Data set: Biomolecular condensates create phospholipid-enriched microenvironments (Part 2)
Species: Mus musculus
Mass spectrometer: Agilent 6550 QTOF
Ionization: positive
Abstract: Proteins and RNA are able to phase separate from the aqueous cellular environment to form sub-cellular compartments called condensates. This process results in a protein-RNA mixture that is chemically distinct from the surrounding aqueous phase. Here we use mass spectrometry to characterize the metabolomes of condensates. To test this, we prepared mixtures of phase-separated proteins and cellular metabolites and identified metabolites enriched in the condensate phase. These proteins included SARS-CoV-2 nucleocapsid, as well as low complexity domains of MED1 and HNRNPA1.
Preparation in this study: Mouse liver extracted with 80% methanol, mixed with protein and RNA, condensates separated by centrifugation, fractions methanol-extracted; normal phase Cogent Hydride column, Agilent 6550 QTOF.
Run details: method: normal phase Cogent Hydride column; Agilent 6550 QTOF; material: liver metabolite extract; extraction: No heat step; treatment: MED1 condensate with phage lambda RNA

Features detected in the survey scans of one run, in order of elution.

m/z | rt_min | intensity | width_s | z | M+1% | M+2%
523.5 | 0.95 | 9.6e3 | 23 | - | - | -
352.2 | 0.95 | 9.6e3 | 20 | - | - | -
368.4 | 0.95 | 9.0e3 | 5 | - | - | -
416.2 | 0.97 | 2.9e4 | 40 | 1 | 27 | -
385.3 | 0.97 | 2.7e4 | 39 | - | - | -
267.2 | 0.97 | 2.7e4 | 42 | - | - | -
411.4 | 0.97 | 2.5e4 | 43 | - | - | -
582.3 | 0.97 | 2.4e4 | 6 | - | - | -
526.4 | 0.97 | 2.3e4 | 50 | - | - | -
903.4 | 0.97 | 2.0e4 | 9 | 1 | 59 | -
357.3 | 0.97 | 1.8e4 | 42 | - | - | -
119.1 | 0.97 | 1.7e4 | 40 | - | - | -
139.1 | 0.97 | 1.6e4 | 32 | - | - | -
467.4 | 0.97 | 1.5e4 | 25 | - | - | -
290.2 | 0.97 | 1.4e4 | 39 | - | - | -
326.3 | 0.97 | 1.4e4 | 38 | - | - | -
365.3 | 0.97 | 1.3e4 | 30 | - | - | -
133.1 | 0.97 | 1.3e4 | 39 | - | - | -
404.3 | 0.97 | 1.3e4 | 31 | - | - | -
481.5 | 0.97 | 1.2e4 | 14 | - | - | -
165.1 | 0.97 | 1.2e4 | 39 | - | - | -
429.2 | 0.97 | 1.1e4 | 7 | - | - | -
483.4 | 0.97 | 1.1e4 | 36 | - | - | -
368.3 | 0.97 | 1.0e4 | 22 | - | - | -
353.3 | 0.98 | 3.6e4 | 27 | 1 | 34 | -
556.4 | 0.98 | 3.1e4 | 5 | - | - | -
377.2 | 0.98 | 2.4e4 | 6 | - | - | -
137.1 | 0.98 | 2.3e4 | 21 | - | - | -
518.3 | 0.98 | 2.2e4 | 6 | - | - | -
570.5 | 0.98 | 2.0e4 | 46 | - | - | -
584.5 | 0.98 | 2.0e4 | 7 | - | - | -
444.4 | 0.98 | 1.7e4 | 35 | - | - | -
356.3 | 0.98 | 1.6e4 | 42 | - | - | -
171.1 | 0.98 | 1.5e4 | 42 | - | - | -
441.4 | 0.98 | 1.4e4 | 16 | - | - | -
351.3 | 0.98 | 1.3e4 | 40 | - | - | -
379.2 | 0.98 | 1.2e4 | 13 | - | - | -
437.4 | 0.98 | 1.1e4 | 37 | - | - | -
437.4 | 0.98 | 1.1e4 | 41 | - | - | -
235.2 | 0.98 | 1.0e4 | 33 | - | - | -
451.4 | 0.98 | 9.8e3 | 21 | - | - | -
259.2 | 1.00 | 3.6e4 | 27 | - | - | -
315.2 | 1.00 | 2.7e4 | 41 | - | - | -
295.2 | 1.00 | 2.2e4 | 40 | - | - | -
600.5 | 1.00 | 2.1e4 | 4 | - | - | -
361.3 | 1.00 | 1.6e4 | 28 | - | - | -
237.2 | 1.00 | 1.5e4 | 41 | - | - | -
288.2 | 1.00 | 1.5e4 | 41 | - | - | -
458.4 | 1.00 | 1.5e4 | 41 | - | - | -
258.2 | 1.00 | 1.4e4 | 41 | - | - | -
614.5 | 1.00 | 1.3e4 | 40 | - | - | -
214.1 | 1.00 | 1.3e4 | 40 | - | - | -
208.1 | 1.00 | 1.0e4 | 24 | - | - | -
127.1 | 1.00 | 9.8e3 | 35 | - | - | -
386.3 | 1.02 | 3.2e4 | 11 | 1 | 30 | -
413.4 | 1.02 | 2.0e4 | 20 | - | - | -
279.2 | 1.02 | 1.7e4 | 8 | - | - | -
251.2 | 1.02 | 1.3e4 | 39 | - | - | -
281.2 | 1.03 | 2.1e4 | 13 | - | - | -
275.2 | 1.03 | 1.4e4 | 39 | - | - | -
249.1 | 1.03 | 1.0e4 | 22 | - | - | -
418.3 | 1.03 | 9.5e3 | 11 | - | - | -
901.2 | 1.05 | 2.9e4 | 14 | 1 | 37 | -
639.1 | 1.05 | 1.2e4 | 7 | - | - | -
201.2 | 1.05 | 1.2e4 | 22 | - | - | -
954.1 | 1.05 | 1.1e4 | 8 | - | - | -
359.3 | 1.05 | 1.1e4 | 13 | - | - | -
393.3 | 1.05 | 9.5e3 | 30 | - | - | -
925.2 | 1.05 | 8.5e3 | 4 | - | - | -
202.1 | 1.07 | 3.3e4 | 39 | - | - | -
610.1 | 1.07 | 1.7e4 | 13 | - | - | -
930.2 | 1.07 | 1.6e4 | 15 | - | - | -
135.1 | 1.07 | 1.1e4 | 9 | - | - | -
662.1 | 1.07 | 1.0e4 | 14 | - | - | -
247.2 | 1.07 | 1.0e4 | 25 | - | - | -
91.1 | 1.07 | 9.2e3 | 29 | - | - | -
200.2 | 1.07 | 8.9e3 | 7 | - | - | -
314.2 | 1.08 | 1.9e4 | 40 | - | - | -
496.4 | 1.08 | 1.2e4 | 32 | - | - | -
414.4 | 1.10 | 2.5e4 | 15 | - | - | -
121.1 | 1.10 | 1.8e4 | 42 | - | - | -
473.3 | 1.10 | 1.5e4 | 40 | - | - | -
650.1 | 1.10 | 1.1e4 | 15 | - | - | -
173.1 | 1.10 | 9.9e3 | 40 | - | - | -
240.2 | 1.10 | 9.1e3 | 16 | - | - | -
212.1 | 1.10 | 8.0e3 | 13 | - | - | -
385.3 | 1.12 | 3.0e4 | 7 | - | - | -
531.3 | 1.12 | 2.7e4 | 9 | - | - | -
179.1 | 1.12 | 2.2e4 | 41 | - | - | -
482.4 | 1.12 | 1.9e4 | 20 | - | - | -
241.1 | 1.12 | 1.9e4 | 40 | - | - | -
244.2 | 1.12 | 1.5e4 | 41 | - | - | -
884.5 | 1.12 | 1.3e4 | 4 | - | - | -
337.2 | 1.12 | 1.3e4 | 41 | - | - | -
207.1 | 1.12 | 1.3e4 | 17 | - | - | -
188.1 | 1.12 | 1.3e4 | 40 | - | - | -
333.2 | 1.12 | 1.1e4 | 16 | - | - | -
812.3 | 1.12 | 1.1e4 | 4 | - | - | -
143.1 | 1.12 | 1.0e4 | 11 | - | - | -
149.1 | 1.12 | 9.6e3 | 15 | - | - | -
289.2 | 1.12 | 8.8e3 | 7 | - | - | -
332.3 | 1.12 | 8.7e3 | 8 | - | - | -
261.2 | 1.12 | 8.2e3 | 12 | - | - | -
302.2 | 1.13 | 3.6e4 | 39 | 1 | 30 | -
356.3 | 1.13 | 3.5e4 | 42 | - | - | -
109.1 | 1.13 | 2.6e4 | 35 | - | - | -
267.2 | 1.13 | 1.5e4 | 42 | - | - | -
358.3 | 1.13 | 1.4e4 | 35 | - | - | -
331.3 | 1.13 | 1.2e4 | 9 | - | - | -
221.2 | 1.13 | 1.2e4 | 17 | - | - | -
193.2 | 1.13 | 1.1e4 | 18 | - | - | -
451.4 | 1.13 | 1.0e4 | 8 | - | - | -
101.1 | 1.13 | 9.3e3 | 10 | - | - | -
238.1 | 1.13 | 9.2e3 | 15 | - | - | -
167.1 | 1.15 | 3.4e4 | 21 | - | - | -
318.2 | 1.15 | 3.4e4 | 39 | - | - | -
270.2 | 1.15 | 2.7e4 | 8 | - | - | -
197.2 | 1.15 | 2.7e4 | 42 | - | - | -
325.2 | 1.15 | 2.2e4 | 42 | - | - | -
337.3 | 1.15 | 1.8e4 | 50 | - | - | -
334.2 | 1.15 | 1.5e4 | 24 | - | - | -
141.1 | 1.15 | 1.4e4 | 42 | - | - | -
348.2 | 1.15 | 1.4e4 | 10 | - | - | -
169.1 | 1.15 | 1.3e4 | 40 | - | - | -
481.5 | 1.15 | 1.2e4 | 15 | - | - | -
340.3 | 1.15 | 1.1e4 | 40 | - | - | -
482.5 | 1.15 | 1.1e4 | 9 | - | - | -
509.5 | 1.15 | 1.1e4 | 25 | - | - | -
149.1 | 1.15 | 1.0e4 | 22 | - | - | -
261.2 | 1.15 | 1.0e4 | 19 | - | - | -
496.5 | 1.15 | 8.7e3 | 10 | - | - | -
163.1 | 1.15 | 8.5e3 | 13 | - | - | -
676.1 | 1.15 | 8.4e3 | 7 | - | - | -
259.2 | 1.17 | 3.6e4 | 27 | - | - | -
258.2 | 1.17 | 3.6e4 | 40 | - | - | -
384.0 | 1.17 | 3.4e4 | 13 | - | - | -
216.2 | 1.17 | 3.3e4 | 23 | - | - | -
274.2 | 1.17 | 3.2e4 | 38 | 1 | 25 | -
367.3 | 1.17 | 3.2e4 | 42 | 1 | 26 | -
273.2 | 1.17 | 3.1e4 | 40 | - | - | -
239.2 | 1.17 | 3.0e4 | 42 | - | - | -
397.4 | 1.17 | 2.8e4 | 42 | 1 | 36 | -
251.2 | 1.17 | 2.7e4 | 40 | - | - | -
169.1 | 1.17 | 2.7e4 | 40 | - | - | -
351.2 | 1.17 | 2.6e4 | 41 | - | - | -
267.2 | 1.17 | 2.6e4 | 41 | - | - | -
439.4 | 1.17 | 2.0e4 | 41 | - | - | -
335.2 | 1.17 | 1.8e4 | 21 | - | - | -
242.2 | 1.17 | 1.8e4 | 41 | - | - | -
302.2 | 1.17 | 1.6e4 | 41 | - | - | -
218.1 | 1.17 | 1.6e4 | 42 | - | - | -
290.2 | 1.17 | 1.5e4 | 39 | - | - | -
230.1 | 1.17 | 1.4e4 | 41 | - | - | -
337.3 | 1.17 | 1.3e4 | 38 | - | - | -
423.4 | 1.17 | 1.2e4 | 35 | - | - | -
195.1 | 1.17 | 1.1e4 | 41 | - | - | -
254.2 | 1.17 | 8.6e3 | 12 | - | - | -
230.2 | 1.18 | 3.6e4 | 39 | - | - | -
288.2 | 1.18 | 3.3e4 | 39 | 1 | 28 | -
232.2 | 1.18 | 3.2e4 | 40 | - | - | -
215.1 | 1.18 | 3.0e4 | 41 | - | - | -
353.3 | 1.18 | 2.9e4 | 5 | 1 | 37 | -
97.1 | 1.18 | 2.8e4 | 40 | - | - | -
185.1 | 1.18 | 2.7e4 | 40 | - | - | -
237.2 | 1.18 | 2.7e4 | 40 | - | - | -
199.1 | 1.18 | 2.6e4 | 40 | - | - | -
202.1 | 1.18 | 2.5e4 | 14 | - | - | -
304.2 | 1.18 | 2.3e4 | 25 | - | - | -
153.1 | 1.18 | 2.2e4 | 11 | - | - | -
411.3 | 1.18 | 2.1e4 | 42 | 1 | 44 | -
425.4 | 1.18 | 2.1e4 | 42 | - | - | -
428.4 | 1.18 | 2.0e4 | 13 | - | - | -
193.1 | 1.18 | 1.8e4 | 41 | - | - | -
295.3 | 1.18 | 1.7e4 | 30 | - | - | -
312.3 | 1.18 | 1.7e4 | 41 | - | - | -
151.1 | 1.18 | 1.5e4 | 6 | - | - | -
386.3 | 1.18 | 1.4e4 | 42 | - | - | -
409.4 | 1.18 | 1.3e4 | 42 | - | - | -
277.2 | 1.18 | 1.2e4 | 36 | - | - | -
306.2 | 1.18 | 1.1e4 | 20 | - | - | -
382.3 | 1.18 | 1.0e4 | 30 | - | - | -
113.1 | 1.18 | 9.5e3 | 7 | - | - | -
465.4 | 1.18 | 8.3e3 | 7 | - | - | -
345.1 | 1.20 | 3.7e4 | 11 | - | - | -
273.2 | 1.20 | 3.7e4 | 40 | - | - | -
383.4 | 1.20 | 3.6e4 | 42 | 1 | 30 | -
239.2 | 1.20 | 3.6e4 | 41 | - | - | -
272.2 | 1.20 | 3.6e4 | 35 | - | - | -
223.2 | 1.20 | 3.5e4 | 41 | - | - | -
386.3 | 1.20 | 3.5e4 | 10 | 1 | 28 | -
244.2 | 1.20 | 3.4e4 | 42 | - | - | -
301.2 | 1.20 | 3.3e4 | 41 | 1 | 34 | -
370.3 | 1.20 | 3.2e4 | 41 | - | - | -
95.1 | 1.20 | 3.1e4 | 41 | - | - | -
183.1 | 1.20 | 3.0e4 | 40 | - | - | -
253.2 | 1.20 | 3.0e4 | 41 | 1 | 28 | -
383.3 | 1.20 | 3.0e4 | 42 | 1 | 37 | -
229.2 | 1.20 | 3.0e4 | 40 | - | - | -
384.3 | 1.20 | 3.0e4 | 41 | - | - | -
385.3 | 1.20 | 2.9e4 | 12 | 1 | 39 | -
